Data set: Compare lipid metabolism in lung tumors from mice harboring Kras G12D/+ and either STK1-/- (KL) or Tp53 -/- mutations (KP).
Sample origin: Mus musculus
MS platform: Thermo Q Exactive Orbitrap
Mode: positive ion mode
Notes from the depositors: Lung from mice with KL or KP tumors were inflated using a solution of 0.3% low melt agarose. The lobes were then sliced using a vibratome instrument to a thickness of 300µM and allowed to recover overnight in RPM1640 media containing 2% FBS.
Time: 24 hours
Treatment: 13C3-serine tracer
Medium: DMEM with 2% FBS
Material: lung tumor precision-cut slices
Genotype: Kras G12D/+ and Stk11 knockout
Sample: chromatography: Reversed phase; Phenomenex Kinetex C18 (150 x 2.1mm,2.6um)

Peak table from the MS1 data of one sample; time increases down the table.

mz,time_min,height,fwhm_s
783.479,9.21,6.4e5,5
714.470,9.22,1.2e6,6
793.627,9.23,1.6e6,4
771.646,9.23,2.6e6,4
552.402,9.26,2.0e6,6
770.496,9.26,1.7e6,24
656.405,9.26,8.9e5,5
654.413,9.27,6.7e5,6
809.496,9.28,1.2e6,6
728.486,9.29,1.2e6,6
752.486,9.30,4.3e6,6
812.542,9.30,6.9e6,25
774.468,9.30,7.0e5,6
785.497,9.33,9.7e5,6
766.501,9.36,2.1e6,6
761.496,9.37,3.2e6,7
748.513,9.37,8.5e5,16
783.479,9.37,7.7e5,7
578.418,9.38,6.9e5,6
774.529,9.43,8.3e5,33
771.500,9.44,8.1e5,24
619.613,9.44,7.2e5,4
794.496,9.45,8.8e5,52
816.574,9.46,2.3e6,22
734.533,9.46,7.1e5,7
832.569,9.47,1.2e6,10
810.526,9.51,5.2e6,13
508.436,9.54,1.3e6,6
858.585,9.54,9.4e5,10
814.524,9.58,7.1e5,24
828.538,9.59,5.4e6,7
557.209,9.59,4.0e6,5
778.502,9.60,1.0e6,7
746.497,9.60,9.5e5,5
763.512,9.62,7.6e5,7
742.502,9.64,1.6e6,5
860.542,9.64,1.3e6,14
836.542,9.65,3.1e6,31
744.517,9.66,3.3e6,12
849.694,9.67,5.2e6,73
925.725,9.67,6.8e5,73
823.657,9.68,2.4e6,4
973.725,9.68,2.0e6,64
604.433,9.68,9.2e5,5
622.444,9.70,4.3e6,5
900.713,9.70,1.7e6,63
974.729,9.71,1.3e6,63
796.512,9.71,1.1e6,55
722.534,9.71,7.0e5,5
818.532,9.72,7.2e5,7
856.570,9.75,2.7e6,12
538.423,9.75,1.0e6,6
840.574,9.77,1.9e6,41
720.518,9.78,7.8e5,8
803.543,9.82,4.6e6,4
606.476,9.82,4.1e6,5
750.564,9.82,1.4e6,7
798.587,9.82,9.7e5,4
852.538,9.84,3.1e6,7
772.512,9.84,1.3e6,39
770.532,9.85,3.7e6,18
764.543,9.85,2.9e6,12
901.543,9.85,9.0e5,6
1010.792,9.89,6.8e5,57
936.776,9.90,7.5e5,34
886.760,9.92,1.1e6,55
673.589,9.92,7.6e5,51
768.515,9.94,1.7e6,7
785.496,9.94,1.0e6,5
865.668,9.94,9.0e5,58
794.533,9.96,3.2e6,6
684.481,9.96,6.6e5,5
689.436,9.97,7.4e5,5
576.465,9.98,9.4e5,7
798.529,9.98,7.7e5,43
606.449,10.01,7.2e5,5
818.591,10.02,2.6e6,13
834.586,10.03,1.3e6,8
620.492,10.04,1.3e6,5
780.517,10.05,1.7e6,14
858.527,10.05,7.2e5,6
823.491,10.07,8.2e5,5
809.496,10.08,1.0e6,5
711.647,10.08,6.4e5,4
510.452,10.09,3.2e6,6
722.533,10.09,2.4e6,5
756.553,10.09,2.2e6,14
825.694,10.09,1.6e6,84
862.624,10.10,1.8e6,6
762.564,10.10,1.6e6,5
1540.835,10.10,9.2e5,5
657.235,10.11,3.3e6,5
899.709,10.11,2.6e6,65
759.930,10.11,8.4e5,6
1518.853,10.11,7.6e5,5
521.456,10.12,5.7e6,7
710.496,10.12,1.5e6,7
580.433,10.12,3.3e6,5
826.697,10.12,8.6e5,86
522.460,10.14,1.9e6,7
715.452,10.14,1.2e6,7
693.470,10.14,1.1e6,7
694.501,10.16,3.8e6,5
844.547,10.19,1.0e6,7
804.554,10.19,7.4e5,7
794.531,10.20,3.0e6,8
775.491,10.21,1.1e6,7
848.527,10.21,6.4e5,5
606.449,10.22,4.8e6,5
717.470,10.23,7.1e5,5
816.575,10.24,5.6e6,6
545.456,10.24,2.7e6,4
830.554,10.24,1.3e6,5
734.497,10.24,1.2e6,4
722.533,10.25,2.6e6,5
1156.739,10.25,6.5e5,6
842.530,10.26,1.0e6,5
781.556,10.26,8.3e5,8
772.512,10.27,8.7e5,6
698.475,10.27,6.6e5,7
762.507,10.27,6.6e5,13
784.512,10.29,1.1e6,5
595.471,10.29,1.0e6,5
841.642,10.29,8.8e5,6
697.657,10.30,6.9e6,4
741.467,10.32,1.5e6,10
760.512,10.32,9.8e5,5
736.512,10.33,5.2e6,7
719.485,10.33,3.1e6,8
571.472,10.33,1.3e6,6
742.501,10.33,1.2e6,5
867.517,10.33,5.6e6,5
831.495,10.33,3.7e6,5
800.579,10.33,2.2e6,19
889.498,10.34,3.1e6,5
818.531,10.34,8.3e5,8
758.534,10.35,9.0e5,8
988.941,10.35,7.4e5,9
843.518,10.36,2.3e6,6
536.467,10.36,2.0e6,6
860.543,10.37,4.9e6,6
825.506,10.37,4.8e6,6
865.499,10.37,1.4e6,5
807.496,10.38,1.6e6,5
590.195,10.38,7.0e5,5
752.507,10.38,6.5e5,6
819.517,10.39,4.7e6,5
783.495,10.39,3.9e6,5
750.565,10.39,3.1e6,5
841.499,10.39,2.8e6,5
590.479,10.39,1.6e6,5
831.557,10.39,7.9e5,7
756.517,10.40,2.1e6,20
754.502,10.40,1.3e6,7
846.564,10.40,9.2e5,7
992.739,10.42,1.1e6,7
547.519,10.42,1.1e6,5
535.472,10.42,8.4e5,11
789.547,10.42,8.3e5,6
753.506,10.43,2.4e6,6
793.500,10.43,1.4e6,6
735.495,10.43,1.3e6,5
730.501,10.43,1.3e6,7
777.584,10.43,1.1e6,12
901.543,10.43,6.6e5,6
839.563,10.44,5.0e6,13
847.748,10.44,2.5e6,76
810.528,10.44,2.1e6,7
771.517,10.44,1.4e6,6
540.503,10.45,4.8e6,5
729.543,10.45,1.4e6,5
843.594,10.45,1.3e6,19
886.761,10.45,8.2e5,13
632.465,10.46,3.7e6,6
767.483,10.46,3.4e6,6
776.580,10.46,2.6e6,11
621.487,10.46,1.9e6,8
721.501,10.46,9.4e5,5
685.480,10.46,7.6e5,5
673.527,10.46,2.3e6,6
725.512,10.46,1.0e6,11
874.544,10.47,6.9e6,5
857.517,10.47,4.7e6,6
658.525,10.47,8.7e5,10
792.575,10.49,1.8e6,11
887.563,10.49,9.5e5,6
869.533,10.49,6.5e5,5
851.522,10.50,1.7e6,5
879.499,10.50,1.3e6,5
924.559,10.51,1.2e6,4
850.542,10.51,9.4e5,14
833.516,10.51,9.0e5,9
1225.741,10.51,7.4e5,7
881.518,10.51,6.4e5,4
794.723,10.52,3.4e6,57
780.517,10.52,2.3e6,11
664.602,10.52,1.6e6,29
862.560,10.52,9.4e5,9
848.751,10.52,9.1e5,26
936.776,10.52,7.5e5,26
594.449,10.52,7.4e5,6
907.533,10.52,7.1e5,5
884.543,10.53,2.2e6,6
642.530,10.53,9.5e5,23
695.502,10.53,6.8e5,3
876.559,10.53,1.4e6,6
717.467,10.54,5.2e6,5
859.533,10.54,1.0e6,6
669.637,10.54,9.3e5,20
664.514,10.54,6.5e5,14
1389.964,10.55,1.6e6,4
1411.946,10.55,9.9e5,4
671.503,10.56,1.4e6,5
1463.979,10.56,9.3e5,4
1439.980,10.56,8.4e5,4
808.585,10.57,1.2e6,26
827.522,10.57,8.4e5,7
724.536,10.57,6.6e5,7
809.517,10.58,4.8e6,6
860.543,10.58,2.7e6,5
827.547,10.58,1.9e6,5
791.483,10.58,1.8e6,5
804.553,10.58,1.6e6,9
831.499,10.58,8.2e5,6
526.481,10.58,7.8e5,5
798.527,10.58,6.5e5,16
795.517,10.59,6.0e6,6
759.496,10.59,4.7e6,5
668.634,10.59,1.6e6,25
623.386,10.59,9.9e5,5
794.533,10.60,2.8e6,7
720.517,10.60,2.1e6,7
817.499,10.60,1.7e6,6
680.522,10.60,1.4e6,5
566.454,10.60,1.2e6,6
843.516,10.60,1.2e6,7
826.543,10.60,3.7e6,6
819.518,10.60,1.3e6,6
750.528,10.60,9.3e5,5
837.547,10.61,2.6e6,7
647.503,10.61,2.5e6,5
561.487,10.61,1.9e6,6
735.563,10.61,8.0e5,7
729.506,10.62,2.9e6,5
753.506,10.62,2.2e6,5
738.507,10.62,1.2e6,6
793.499,10.63,4.1e6,4
711.496,10.63,3.7e6,5
747.517,10.63,2.8e6,5
744.516,10.63,8.5e5,9
780.553,10.64,3.5e6,6
806.569,10.64,3.1e6,7
995.789,10.64,8.6e5,30
762.507,10.66,3.0e6,6
784.585,10.66,2.2e6,6
1513.994,10.66,1.1e6,3
759.458,10.66,7.6e5,5
1492.011,10.67,2.5e6,4
1420.986,10.67,6.5e5,4
1463.977,10.67,3.8e6,4
1459.023,10.69,1.9e6,5
756.553,10.69,8.5e5,6
778.523,10.69,6.8e5,7
1604.027,10.70,4.4e6,4
1621.055,10.70,1.1e6,4
715.921,10.70,7.4e5,5
821.532,10.71,3.9e6,6
608.464,10.71,3.8e6,6
764.522,10.71,1.4e6,5
678.496,10.71,1.1e6,7
856.775,10.71,6.5e5,44
782.569,10.72,5.3e6,5
738.509,10.72,4.4e6,4
664.491,10.72,3.3e6,5
802.596,10.72,2.5e6,10
874.785,10.72,2.1e6,92
1766.058,10.72,2.0e6,4
786.513,10.72,1.7e6,4
872.760,10.72,1.6e6,23
951.820,10.72,1.5e6,27
1430.837,10.72,1.1e6,6
735.528,10.72,8.4e5,5
692.546,10.72,8.0e5,22
1783.085,10.72,6.8e5,5
776.543,10.72,6.6e5,6
796.729,10.72,6.5e5,30
905.514,10.73,3.4e6,5
750.507,10.73,2.4e6,5
779.522,10.73,2.4e6,5
587.503,10.73,1.2e6,5
994.785,10.73,1.2e6,38
758.533,10.73,9.0e5,9
984.895,10.73,7.7e5,35
569.218,10.73,6.8e5,4
1580.027,10.74,1.8e6,4
1556.027,10.74,1.4e6,4
775.715,10.74,7.5e5,7
737.510,10.74,4.1e6,5
755.522,10.74,3.7e6,4
1718.059,10.74,3.1e6,5
1742.060,10.74,3.0e6,4
612.592,10.74,2.8e6,27
818.533,10.74,2.5e6,5
773.532,10.74,2.2e6,4
930.791,10.74,1.7e6,28
555.293,10.74,1.4e6,6
857.515,10.74,1.4e6,5
843.537,10.74,1.3e6,5
640.513,10.74,1.0e6,12
732.517,10.74,8.9e5,4
1735.086,10.74,8.7e5,4
870.754,10.75,6.8e6,47
921.773,10.75,5.9e6,36
818.590,10.75,3.8e6,5
881.515,10.75,2.6e6,5
734.496,10.75,2.4e6,10
790.560,10.75,2.3e6,4
944.770,10.75,2.2e6,28
1694.058,10.75,1.9e6,4
758.569,10.75,1.8e6,6
875.789,10.75,1.7e6,64
583.508,10.75,1.5e6,5
690.530,10.75,1.4e6,15
605.477,10.75,1.4e6,10
634.480,10.75,1.3e6,5
688.490,10.75,1.2e6,4
809.588,10.75,8.8e5,18
888.575,10.75,7.8e5,5
1670.056,10.75,7.8e5,4
668.546,10.75,7.1e5,14
655.493,10.75,6.9e5,17
732.554,10.76,1.6e6,32
840.575,10.76,1.5e6,8
803.599,10.76,1.3e6,10
1184.771,10.76,1.1e6,5
767.595,10.77,6.8e5,6
537.487,10.78,4.1e6,5
794.533,10.78,3.3e6,4
1678.041,10.78,1.4e6,4
740.521,10.78,1.1e6,5
1671.064,10.78,9.2e5,6
726.527,10.78,8.8e5,3
709.501,10.78,6.8e5,5
770.532,10.79,3.0e6,5
1654.042,10.79,2.2e6,4
811.522,10.80,7.3e6,12
512.467,10.80,5.5e6,6
808.512,10.80,5.5e6,12
1590.027,10.80,4.6e6,4
817.498,10.80,4.1e6,5
1630.043,10.80,2.9e6,4
1606.041,10.80,2.9e6,5
647.422,10.80,2.2e6,5
1582.040,10.80,1.8e6,5
728.512,10.80,1.5e6,7
777.506,10.80,1.3e6,6
824.542,10.80,1.2e6,3
705.515,10.80,7.8e5,3
827.562,10.80,6.7e5,7
539.276,10.80,6.5e5,3
892.569,10.80,6.4e5,5
926.574,10.81,2.6e6,5
1564.008,10.81,1.4e6,6
1468.011,10.81,1.2e6,6
816.566,10.81,1.1e6,5
1585.059,10.81,1.1e6,5
1623.069,10.81,7.6e5,5
1647.066,10.81,6.6e5,6
1563.070,10.81,6.6e5,5
1474.020,10.81,9.4e5,5
569.539,10.81,8.9e5,4
1555.022,10.81,8.0e5,5
665.432,10.81,7.8e5,4
1566.026,10.82,4.5e6,6
809.543,10.82,2.2e6,7
909.548,10.82,1.1e6,7
845.590,10.82,9.0e5,4
1610.065,10.82,7.6e5,7
1559.054,10.83,4.8e6,5
1584.054,10.83,2.1e6,5
792.517,10.83,1.2e6,6
774.526,10.83,1.1e6,5
711.495,10.83,1.1e6,6
785.473,10.83,1.0e6,6
1531.021,10.83,8.5e5,8
828.563,10.83,8.4e5,4
1449.017,10.84,1.8e6,5
1473.016,10.84,1.2e6,5
778.558,10.84,9.5e5,6
1535.054,10.85,4.5e6,4
1632.055,10.85,2.9e6,8
704.512,10.85,2.3e6,10
729.505,10.85,2.1e6,7
767.552,10.86,5.5e6,7
1516.008,10.86,3.0e6,9
791.552,10.86,2.6e6,6
602.512,10.86,1.9e6,10
1540.007,10.86,1.7e6,6
850.596,10.86,1.5e6,9
1609.060,10.86,1.3e6,7
